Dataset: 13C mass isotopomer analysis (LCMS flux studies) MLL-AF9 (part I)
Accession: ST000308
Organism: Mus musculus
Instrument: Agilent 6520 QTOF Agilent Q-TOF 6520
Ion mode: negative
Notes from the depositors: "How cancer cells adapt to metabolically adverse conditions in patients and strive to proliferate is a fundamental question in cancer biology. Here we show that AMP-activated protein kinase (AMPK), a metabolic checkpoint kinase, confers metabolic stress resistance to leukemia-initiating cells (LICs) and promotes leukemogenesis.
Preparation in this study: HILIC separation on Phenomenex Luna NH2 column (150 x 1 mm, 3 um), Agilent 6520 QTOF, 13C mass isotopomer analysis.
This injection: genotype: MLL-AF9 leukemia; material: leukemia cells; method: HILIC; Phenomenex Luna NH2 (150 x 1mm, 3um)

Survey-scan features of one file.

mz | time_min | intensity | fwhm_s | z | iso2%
805.987 | 0.18 | 5.7e3 | 4 | - | -
727.990 | 0.18 | 1.9e3 | 6 | - | -
134.893 | 0.18 | 1.8e3 | 6 | - | -
982.992 | 0.18 | 1.8e3 | 6 | - | -
705.991 | 0.18 | 1.4e3 | 9 | - | -
967.000 | 0.18 | 1.4e3 | 6 | - | -
666.296 | 0.21 | 1.4e3 | 10 | - | -
679.546 | 0.26 | 1.5e3 | 15 | - | -
347.089 | 0.26 | 1.2e3 | 10 | - | -
658.560 | 0.44 | 1.8e3 | 14 | - | -
257.922 | 0.44 | 1.5e3 | 6 | - | -
465.151 | 0.46 | 4.3e3 | 13 | - | -
401.043 | 0.46 | 1.6e3 | 10 | - | -
580.080 | 0.54 | 1.5e3 | 74 | - | -
660.540 | 0.58 | 1.9e3 | 19 | - | -
210.931 | 0.58 | 1.3e3 | 41 | - | -
345.086 | 0.61 | 2.2e3 | 9 | - | -
773.160 | 0.64 | 1.4e3 | 13 | - | -
832.618 | 0.66 | 1.5e3 | 7 | - | -
331.101 | 0.68 | 1.6e3 | 14 | - | -
331.097 | 0.71 | 1.5e3 | 7 | - | -
160.840 | 0.74 | 1.2e3 | 32 | - | -
257.922 | 0.78 | 1.8e3 | 11 | - | -
286.909 | 0.79 | 1.5e3 | 41 | - | -
639.210 | 0.79 | 1.4e3 | 56 | - | -
658.568 | 0.81 | 2.0e3 | 30 | - | -
824.618 | 0.81 | 1.3e3 | 9 | - | -
465.155 | 0.83 | 5.0e3 | 17 | - | -
699.497 | 0.83 | 2.1e3 | 71 | - | -
794.552 | 0.84 | 1.2e3 | 11 | - | -
824.628 | 0.86 | 1.4e3 | 10 | - | -
660.549 | 0.88 | 2.0e3 | 14 | - | -
445.229 | 0.88 | 1.7e3 | 44 | - | -
679.536 | 0.89 | 1.9e3 | 44 | - | -
465.150 | 0.91 | 4.9e3 | 15 | - | -
345.089 | 0.91 | 2.5e3 | 50 | - | -
502.097 | 0.91 | 2.5e3 | 13 | - | -
289.059 | 0.93 | 2.2e3 | 63 | - | -
401.046 | 0.96 | 1.6e3 | 65 | - | -
248.042 | 0.96 | 1.5e3 | 27 | - | -
801.501 | 0.98 | 1.7e3 | 78 | - | -
823.635 | 0.98 | 1.3e3 | 54 | - | -
729.560 | 1.01 | 1.3e3 | 75 | 1 | -
227.200 | 1.01 | 1.2e3 | 69 | - | -
326.034 | 1.03 | 2.0e3 | 48 | - | -
347.089 | 1.03 | 1.2e3 | 26 | - | -
466.153 | 1.06 | 1.8e3 | 19 | - | -
193.052 | 1.08 | 1.2e3 | 49 | - | -
176.044 | 1.09 | 1.4e3 | 37 | - | -
606.483 | 1.11 | 1.5e3 | 53 | - | -
331.099 | 1.16 | 1.8e3 | 35 | - | -
274.054 | 1.16 | 1.7e3 | 8 | - | -
271.154 | 1.16 | 1.3e3 | 7 | - | -
735.566 | 1.18 | 1.3e3 | 51 | - | -
198.954 | 1.18 | 1.3e3 | 27 | - | -
257.924 | 1.19 | 2.1e3 | 59 | - | -
423.089 | 1.19 | 1.3e3 | 42 | - | -
210.929 | 1.23 | 1.3e3 | 17 | - | -
465.152 | 1.24 | 4.8e3 | 27 | - | -
619.435 | 1.24 | 1.5e3 | 67 | - | -
639.207 | 1.24 | 1.4e3 | 29 | - | -
792.566 | 1.26 | 1.8e3 | 17 | - | -
210.933 | 1.26 | 1.2e3 | 14 | - | -
794.554 | 1.28 | 1.4e3 | 26 | - | -
773.152 | 1.29 | 1.4e3 | 52 | - | -
768.550 | 1.31 | 3.0e3 | 18 | - | -
676.497 | 1.31 | 2.1e3 | 74 | - | -
606.485 | 1.33 | 1.8e3 | 14 | - | -
466.148 | 1.33 | 1.6e3 | 7 | - | -
517.148 | 1.34 | 1.7e3 | 57 | - | -
734.577 | 1.36 | 1.2e3 | 22 | - | -
635.502 | 1.38 | 2.4e3 | 57 | - | -
678.542 | 1.38 | 1.9e3 | 66 | - | -
600.235 | 1.38 | 1.5e3 | 14 | - | -
359.115 | 1.38 | 1.2e3 | 33 | - | -
644.593 | 1.39 | 1.4e3 | 21 | - | -
629.492 | 1.41 | 3.9e3 | 43 | - | -
443.238 | 1.41 | 2.3e3 | 12 | - | -
703.521 | 1.41 | 1.7e3 | 58 | - | -
655.544 | 1.41 | 1.3e3 | 63 | - | -
604.486 | 1.43 | 3.2e3 | 63 | - | -
674.503 | 1.43 | 2.0e3 | 38 | - | -
648.469 | 1.43 | 1.6e3 | 13 | - | -
637.509 | 1.43 | 1.4e3 | 7 | - | -
657.529 | 1.44 | 3.7e3 | 37 | - | -
660.543 | 1.44 | 2.5e3 | 42 | - | -
606.480 | 1.44 | 1.8e3 | 10 | - | -
792.579 | 1.44 | 1.7e3 | 16 | - | -
643.591 | 1.44 | 1.5e3 | 34 | - | -
658.566 | 1.46 | 2.6e3 | 21 | - | -
790.594 | 1.46 | 2.5e3 | 25 | 1 | -
726.540 | 1.46 | 2.5e3 | 34 | 1 | -
679.538 | 1.46 | 2.0e3 | 33 | - | -
655.536 | 1.46 | 1.4e3 | 8 | - | -
652.542 | 1.48 | 3.2e3 | 35 | 1 | -
630.499 | 1.48 | 1.8e3 | 43 | - | -
670.605 | 1.49 | 3.0e3 | 59 | - | -
389.306 | 1.49 | 1.6e3 | 49 | - | -
607.483 | 1.49 | 1.3e3 | 31 | - | -
673.265 | 1.51 | 2.5e3 | 5 | - | -
816.605 | 1.51 | 1.8e3 | 23 | - | -
407.252 | 1.53 | 5.6e3 | 6 | - | -
451.170 | 1.53 | 5.2e3 | 5 | 1 | -
473.216 | 1.53 | 4.1e3 | 5 | 1 | -
409.261 | 1.53 | 3.7e3 | 4 | - | -
431.298 | 1.53 | 2.2e3 | 4 | - | -
417.177 | 1.54 | 1.4e3 | 5 | - | -
450.104 | 1.56 | 1.9e3 | 7 | - | -
329.091 | 1.58 | 4.7e3 | 10 | - | -
330.081 | 1.58 | 3.2e3 | 10 | - | -
425.092 | 1.58 | 2.2e3 | 9 | - | -
486.244 | 1.58 | 2.0e3 | 4 | - | -
458.219 | 1.58 | 1.6e3 | 14 | - | -
460.221 | 1.58 | 1.5e3 | 7 | - | -
219.845 | 1.58 | 1.4e3 | 11 | - | -
416.149 | 1.58 | 1.3e3 | 8 | - | -
347.089 | 1.59 | 4.6e3 | 9 | - | -
423.096 | 1.59 | 3.9e3 | 5 | - | -
390.129 | 1.59 | 3.7e3 | 9 | - | -
215.032 | 1.59 | 2.8e3 | 8 | - | -
162.838 | 1.59 | 2.7e3 | 12 | - | -
160.841 | 1.59 | 2.7e3 | 11 | - | -
316.062 | 1.59 | 2.4e3 | 10 | - | -
431.174 | 1.59 | 2.4e3 | 12 | - | -
195.032 | 1.59 | 2.3e3 | 9 | - | -
333.105 | 1.59 | 2.2e3 | 8 | - | -
502.247 | 1.59 | 1.9e3 | 10 | - | -
331.916 | 1.59 | 1.7e3 | 9 | - | -
290.071 | 1.59 | 1.7e3 | 10 | - | -
174.954 | 1.59 | 1.7e3 | 6 | - | -
339.033 | 1.59 | 1.6e3 | 8 | - | -
527.273 | 1.59 | 1.4e3 | 11 | - | -
176.045 | 1.59 | 1.4e3 | 18 | - | -
545.282 | 1.59 | 1.3e3 | 17 | - | -
276.048 | 1.61 | 3.0e3 | 9 | 1 | -
288.066 | 1.61 | 2.9e3 | 7 | - | -
332.915 | 1.61 | 2.5e3 | 10 | - | -
372.134 | 1.61 | 2.4e3 | 12 | - | -
270.938 | 1.61 | 2.3e3 | 8 | - | -
424.101 | 1.61 | 2.2e3 | 6 | - | -
304.065 | 1.61 | 2.0e3 | 12 | - | -
374.138 | 1.61 | 1.9e3 | 7 | - | -
311.909 | 1.61 | 1.7e3 | 10 | - | -
648.284 | 1.61 | 1.5e3 | 7 | - | -
289.079 | 1.61 | 1.3e3 | 6 | - | -
330.918 | 1.63 | 5.4e3 | 11 | - | -
389.122 | 1.63 | 2.9e3 | 11 | - | -
260.918 | 1.63 | 2.5e3 | 8 | - | -
161.841 | 1.63 | 2.3e3 | 10 | - | -
356.993 | 1.63 | 1.8e3 | 8 | - | -
374.145 | 1.63 | 1.6e3 | 7 | - | -
580.253 | 1.63 | 1.6e3 | 8 | - | -
329.922 | 1.63 | 1.5e3 | 9 | - | -
305.075 | 1.63 | 1.2e3 | 9 | - | -
164.837 | 1.63 | 1.2e3 | 7 | - | -
146.866 | 1.64 | 5.1e3 | 13 | - | -
144.869 | 1.64 | 5.0e3 | 13 | - | -
336.897 | 1.64 | 4.6e3 | 9 | - | -
257.924 | 1.64 | 3.9e3 | 8 | - | -
233.924 | 1.64 | 3.8e3 | 8 | - | -
234.921 | 1.64 | 3.5e3 | 9 | - | -
141.016 | 1.64 | 3.4e3 | 16 | - | -
288.909 | 1.64 | 3.2e3 | 9 | - | -
470.253 | 1.64 | 3.2e3 | 20 | - | -
259.920 | 1.64 | 3.0e3 | 11 | - | -
136.936 | 1.64 | 3.0e3 | 9 | - | -
487.280 | 1.64 | 2.9e3 | 19 | - | -
317.094 | 1.64 | 2.9e3 | 9 | - | -
303.079 | 1.64 | 2.5e3 | 10 | - | -
276.932 | 1.64 | 2.4e3 | 4 | - | -
472.249 | 1.64 | 2.1e3 | 20 | - | -
306.075 | 1.64 | 2.1e3 | 14 | 1 | -
292.889 | 1.64 | 2.0e3 | 10 | - | -
486.251 | 1.64 | 1.9e3 | 15 | - | -
214.913 | 1.64 | 1.9e3 | 9 | - | -
130.889 | 1.64 | 1.8e3 | 6 | - | -
364.887 | 1.64 | 1.7e3 | 10 | - | -
128.893 | 1.64 | 1.6e3 | 8 | - | -
652.219 | 1.64 | 1.5e3 | 7 | - | -
635.350 | 1.64 | 1.4e3 | 14 | - | -
663.342 | 1.64 | 1.4e3 | 21 | - | -
198.953 | 1.64 | 1.3e3 | 21 | - | -
670.222 | 1.66 | 3.8e3 | 9 | - | -
192.957 | 1.66 | 3.5e3 | 11 | - | -
159.844 | 1.66 | 2.8e3 | 9 | - | -
173.955 | 1.66 | 1.8e3 | 10 | - | -
196.902 | 1.66 | 1.7e3 | 13 | - | -
134.894 | 1.66 | 1.7e3 | 11 | - | -
543.277 | 1.66 | 1.6e3 | 10 | - | -
310.901 | 1.66 | 1.6e3 | 10 | - | -
519.269 | 1.66 | 1.3e3 | 14 | - | -
636.244 | 1.68 | 3.7e3 | 8 | - | -
197.807 | 1.68 | 2.2e3 | 16 | - | -
640.279 | 1.68 | 2.1e3 | 16 | - | -
148.862 | 1.68 | 1.9e3 | 12 | - | -
195.809 | 1.68 | 1.8e3 | 8 | - | -
194.954 | 1.68 | 1.4e3 | 10 | - | -
517.270 | 1.69 | 1.6e3 | 19 | - | -
716.520 | 1.69 | 1.5e3 | 6 | - | -
199.803 | 1.69 | 1.3e3 | 11 | - | -
538.255 | 1.71 | 5.1e3 | 6 | - | -
648.263 | 1.74 | 3.3e3 | 5 | - | -
684.238 | 1.74 | 3.0e3 | 6 | - | -
686.236 | 1.74 | 2.1e3 | 5 | - | -
527.277 | 1.74 | 1.4e3 | 13 | - | -
500.256 | 1.74 | 1.3e3 | 8 | - | -
321.073 | 1.74 | 1.3e3 | 7 | - | -
723.592 | 1.76 | 3.8e3 | 16 | 1 | -
471.254 | 1.76 | 3.0e3 | 12 | - | -
695.563 | 1.76 | 2.1e3 | 10 | - | -
496.255 | 1.76 | 1.8e3 | 9 | - | -
469.221 | 1.76 | 1.7e3 | 9 | - | -
488.269 | 1.76 | 1.2e3 | 8 | - | -
607.288 | 1.78 | 2.6e3 | 17 | - | -
381.252 | 1.78 | 2.2e3 | 10 | - | -
460.231 | 1.78 | 1.3e3 | 8 | - | -
458.227 | 1.78 | 1.3e3 | 6 | - | -
343.168 | 1.79 | 3.1e3 | 16 | 1 | -
529.286 | 1.79 | 2.3e3 | 25 | - | -
503.270 | 1.79 | 2.1e3 | 21 | - | -
501.262 | 1.79 | 2.1e3 | 23 | - | -
470.306 | 1.79 | 2.1e3 | 6 | - | -
467.176 | 1.79 | 1.4e3 | 10 | - | -
502.264 | 1.79 | 1.4e3 | 12 | - | -
517.280 | 1.81 | 2.4e3 | 19 | - | -
621.322 | 1.81 | 2.0e3 | 15 | - | -
444.237 | 1.81 | 1.5e3 | 17 | - | -
363.228 | 1.81 | 1.5e3 | 19 | - | -
440.285 | 1.81 | 1.3e3 | 15 | - | -
525.141 | 1.81 | 1.2e3 | 14 | - | -
513.301 | 1.83 | 2.4e3 | 10 | - | -
459.330 | 1.83 | 1.9e3 | 10 | - | -
412.268 | 1.83 | 1.5e3 | 10 | - | -
524.280 | 1.83 | 1.5e3 | 25 | - | -
608.290 | 1.83 | 1.3e3 | 16 | - | -
437.289 | 1.84 | 5.6e3 | 18 | 1 | 82
379.258 | 1.84 | 4.3e3 | 16 | 1 | -
451.318 | 1.84 | 3.4e3 | 21 | - | -
289.215 | 1.84 | 1.8e3 | 14 | - | -
219.174 | 1.84 | 1.5e3 | 15 | - | -
425.149 | 1.84 | 1.4e3 | 9 | - | -
533.125 | 1.84 | 1.4e3 | 20 | - | -
519.355 | 1.84 | 1.2e3 | 8 | - | -
299.256 | 1.84 | 1.2e3 | 14 | - | -
375.279 | 1.86 | 3.9e3 | 9 | - | -
519.109 | 1.86 | 3.4e3 | 19 | 1 | 62
387.274 | 1.86 | 3.3e3 | 12 | 1 | -
221.153 | 1.86 | 3.2e3 | 18 | - | -
585.340 | 1.86 | 2.6e3 | 15 | 1 | -
198.059 | 1.86 | 1.9e3 | 14 | - | -
517.290 | 1.86 | 1.8e3 | 8 | - | -
613.352 | 1.86 | 1.5e3 | 9 | - | -
774.547 | 1.86 | 1.3e3 | 10 | - | -
530.298 | 1.88 | 4.8e3 | 18 | 1 | 43
392.286 | 1.88 | 3.9e3 | 15 | - | -
61.018 | 1.88 | 3.0e3 | 20 | - | -
441.282 | 1.88 | 2.3e3 | 25 | - | -
297.242 | 1.88 | 2.2e3 | 9 | - | -
580.346 | 1.88 | 2.2e3 | 20 | - | -
361.257 | 1.88 | 2.2e3 | 18 | - | -
414.271 | 1.88 | 2.1e3 | 9 | - | -
371.278 | 1.88 | 1.5e3 | 14 | - | -
373.291 | 1.88 | 1.5e3 | 15 | - | -
447.337 | 1.88 | 1.4e3 | 9 | - | -
511.355 | 1.88 | 1.3e3 | 29 | - | -
279.231 | 1.88 | 1.3e3 | 23 | - | -
776.561 | 1.89 | 5.6e3 | 16 | 1 | -
724.491 | 1.89 | 2.4e3 | 14 | 2 | -
556.316 | 1.89 | 2.2e3 | 14 | - | -
437.137 | 1.89 | 1.9e3 | 27 | - | -
480.309 | 1.89 | 1.7e3 | 8 | - | -
333.225 | 1.89 | 1.6e3 | 16 | - | -
406.303 | 1.89 | 1.5e3 | 25 | - | -
516.299 | 1.89 | 1.5e3 | 11 | - | -
385.257 | 1.89 | 1.5e3 | 14 | - | -
452.174 | 1.91 | 3.9e3 | 23 | - | -
463.322 | 1.91 | 3.5e3 | 18 | 1 | -
242.175 | 1.91 | 3.5e3 | 16 | - | -
554.337 | 1.91 | 3.3e3 | 13 | 1 | -
401.323 | 1.91 | 3.2e3 | 21 | - | -
453.320 | 1.91 | 2.7e3 | 11 | - | -
528.288 | 1.91 | 1.6e3 | 13 | - | -
558.319 | 1.91 | 1.6e3 | 13 | - | -
579.353 | 1.91 | 1.4e3 | 9 | - | -
757.588 | 1.91 | 1.3e3 | 7 | - | -
376.281 | 1.91 | 1.2e3 | 10 | - | -
577.335 | 1.91 | 1.2e3 | 4 | - | -
818.489 | 1.93 | 5.3e3 | 13 | 1 | -
869.674 | 1.93 | 3.7e3 | 13 | 1 | 53
475.362 | 1.93 | 2.8e3 | 22 | - | -
778.578 | 1.93 | 2.5e3 | 17 | - | -
809.580 | 1.93 | 1.5e3 | 7 | - | -
428.315 | 1.93 | 1.4e3 | 12 | - | -
780.569 | 1.94 | 5.0e3 | 20 | - | -
793.581 | 1.94 | 1.9e3 | 10 | - | -
830.624 | 1.96 | 4.7e3 | 15 | 1 | 46
492.358 | 1.96 | 2.8e3 | 16 | - | -
745.549 | 1.96 | 2.5e3 | 18 | - | -
873.702 | 1.96 | 2.3e3 | 8 | - | -
674.515 | 1.98 | 3.7e3 | 12 | - | -
539.318 | 1.98 | 3.4e3 | 15 | 1 | -
804.609 | 1.98 | 3.3e3 | 14 | 1 | -
873.693 | 1.98 | 2.1e3 | 17 | - | -
756.573 | 1.98 | 2.0e3 | 12 | - | -
515.340 | 1.98 | 1.8e3 | 6 | - | -
665.302 | 1.98 | 1.8e3 | 22 | - | -
436.289 | 1.98 | 1.7e3 | 15 | - | -
533.397 | 1.99 | 5.3e3 | 10 | 1 | -
477.362 | 1.99 | 3.2e3 | 19 | - | -
461.350 | 1.99 | 2.9e3 | 10 | - | -
281.247 | 1.99 | 2.7e3 | 21 | - | -
509.358 | 1.99 | 2.4e3 | 19 | 1 | -
534.396 | 1.99 | 2.2e3 | 10 | - | -
581.350 | 1.99 | 1.4e3 | 14 | - | -
600.516 | 2.01 | 4.1e3 | 16 | - | -
765.401 | 2.01 | 3.4e3 | 11 | 1 | -
676.531 | 2.01 | 3.4e3 | 8 | - | -
729.421 | 2.01 | 3.1e3 | 10 | 1 | 33
793.310 | 2.01 | 2.6e3 | 15 | 1 | 38
577.442 | 2.01 | 2.5e3 | 10 | - | -
782.606 | 2.01 | 2.1e3 | 6 | 1 | -
433.140 | 2.01 | 1.4e3 | 14 | - | -
779.580 | 2.01 | 1.2e3 | 15 | - | -
575.446 | 2.03 | 5.1e3 | 9 | - | -
411.260 | 2.03 | 4.3e3 | 10 | - | -
673.536 | 2.03 | 4.2e3 | 4 | - | -
600.234 | 2.03 | 3.7e3 | 18 | 1 | -
704.586 | 2.03 | 3.5e3 | 12 | - | -
794.557 | 2.03 | 3.2e3 | 20 | - | -
791.594 | 2.03 | 3.2e3 | 11 | - | -
754.565 | 2.03 | 3.0e3 | 24 | - | -
757.605 | 2.03 | 3.0e3 | 12 | 1 | -
648.627 | 2.03 | 2.8e3 | 11 | 1 | -
574.494 | 2.03 | 2.3e3 | 17 | - | -
311.294 | 2.03 | 2.1e3 | 12 | - | -
515.427 | 2.03 | 1.9e3 | 16 | - | -
606.497 | 2.03 | 1.9e3 | 12 | - | -
607.483 | 2.03 | 1.6e3 | 12 | - | -
772.593 | 2.03 | 1.4e3 | 16 | - | -
454.330 | 2.03 | 1.4e3 | 6 | - | -
810.659 | 2.03 | 1.3e3 | 6 | - | -
858.627 | 2.03 | 1.3e3 | 16 | - | -
833.611 | 2.03 | 1.3e3 | 27 | - | -
289.086 | 2.04 | 3.3e3 | 10 | - | -
781.577 | 2.04 | 2.5e3 | 15 | - | -
576.460 | 2.04 | 2.1e3 | 14 | - | -
795.597 | 2.04 | 2.1e3 | 11 | - | -
566.546 | 2.04 | 1.2e3 | 11 | - | -
569.366 | 2.04 | 1.2e3 | 10 | - | -
429.320 | 2.04 | 1.2e3 | 7 | - | -
796.566 | 2.06 | 5.7e3 | 20 | 1 | 45
634.510 | 2.06 | 4.8e3 | 6 | - | -
816.611 | 2.06 | 2.5e3 | 25 | 1 | -
712.625 | 2.06 | 2.1e3 | 9 | - | -
647.613 | 2.06 | 2.0e3 | 9 | - | -
224.028 | 2.06 | 1.4e3 | 11 | - | -
523.355 | 2.06 | 1.3e3 | 5 | - | -
775.615 | 2.06 | 1.2e3 | 6 | - | -
635.507 | 2.08 | 5.8e3 | 9 | 1 | 79
689.589 | 2.08 | 3.8e3 | 6 | - | -
756.561 | 2.08 | 2.0e3 | 6 | - | -
501.409 | 2.08 | 1.5e3 | 18 | - | -
566.552 | 2.08 | 1.5e3 | 8 | - | -
613.502 | 2.08 | 1.5e3 | 18 | - | -
620.594 | 2.08 | 1.4e3 | 10 | 1 | -
579.363 | 2.08 | 1.3e3 | 9 | - | -
1091.245 | 2.08 | 1.3e3 | 14 | 1 | -
862.657 | 2.08 | 1.2e3 | 24 | 1 | 69
572.490 | 2.08 | 1.2e3 | 15 | - | -
379.265 | 2.09 | 5.5e3 | 17 | - | -
223.027 | 2.09 | 4.8e3 | 22 | - | -
599.367 | 2.09 | 4.0e3 | 23 | 1 | -
645.589 | 2.09 | 3.1e3 | 10 | - | -
639.522 | 2.09 | 2.9e3 | 19 | - | -
825.589 | 2.09 | 2.7e3 | 20 | - | -
372.303 | 2.09 | 2.0e3 | 12 | - | -
149.010 | 2.09 | 1.4e3 | 13 | - | -
487.396 | 2.09 | 1.3e3 | 13 | - | -
834.596 | 2.09 | 1.2e3 | 13 | - | -
239.059 | 2.11 | 4.9e3 | 22 | - | -
735.575 | 2.11 | 4.9e3 | 20 | - | -
646.608 | 2.11 | 4.4e3 | 17 | - | -
381.261 | 2.11 | 2.8e3 | 11 | - | -
831.605 | 2.11 | 1.7e3 | 9 | - | -
826.603 | 2.11 | 1.4e3 | 14 | - | -
165.040 | 2.13 | 5.2e3 | 18 | - | -
398.282 | 2.13 | 4.9e3 | 17 | - | -
638.538 | 2.13 | 2.0e3 | 6 | - | -
799.567 | 2.13 | 1.5e3 | 12 | - | -
785.668 | 2.13 | 1.3e3 | 17 | - | -
711.626 | 2.14 | 2.8e3 | 12 | - | -
134.894 | 2.14 | 2.6e3 | 21 | - | -
377.293 | 2.14 | 2.5e3 | 16 | - | -
614.359 | 2.14 | 1.7e3 | 21 | 1 | -
116.928 | 2.14 | 1.7e3 | 15 | - | -
460.370 | 2.14 | 1.2e3 | 14 | - | -
590.319 | 2.16 | 4.6e3 | 15 | 1 | -
693.640 | 2.16 | 4.1e3 | 10 | - | -
665.537 | 2.16 | 3.7e3 | 7 | - | -
381.266 | 2.16 | 2.5e3 | 9 | - | -
